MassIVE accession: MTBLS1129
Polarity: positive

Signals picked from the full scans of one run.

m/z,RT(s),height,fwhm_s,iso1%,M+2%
592.252,208,3.6e3,2,55,-
304.248,209,1.1e4,2,-,-
719.700,209,7.9e3,2,101,-
218.151,209,6.9e3,12,-,-
789.410,209,6.7e3,2,42,-
229.141,209,5.2e3,67,-,-
282.903,209,3.9e3,17,-,-
760.461,209,3.9e3,2,89,-
762.932,209,3.4e3,3,68,-
414.186,210,1.1e4,2,44,-
199.187,210,5.1e3,66,-,-
257.975,210,5.1e3,2,23,-
154.005,210,3.2e3,189,-,-
331.208,210,1.1e4,4,13,-
256.954,210,3.4e3,5,-,-
98.984,211,4.8e3,3,-,-
198.940,211,1.9e4,1,-,-
188.920,211,1.5e4,1,-,-
318.875,211,1.2e4,2,-,-
280.097,211,1.0e4,2,-,-
100.111,211,8.3e3,1,-,-
77.038,211,7.3e3,2,-,-
192.939,211,6.3e3,2,-,-
167.013,211,1.9e4,282,-,-
255.942,211,1.6e4,12,-,-
272.933,211,1.0e4,27,-,-
177.953,211,6.0e3,37,-,-
126.990,211,5.7e3,6,-,-
257.979,211,4.8e3,3,-,-
176.553,211,4.5e3,24,-,-
241.976,211,3.7e3,4,-,-
173.928,211,3.5e3,240,-,-
126.996,212,5.0e3,3,-,-
689.859,212,5.0e3,2,-,-
690.018,212,4.0e3,2,-,-
218.974,212,4.6e3,26,-,-
828.020,212,3.9e3,2,-,-
219.899,212,3.1e3,8,-,-
171.148,213,1.3e4,3,-,-
827.417,213,5.5e3,2,-,-
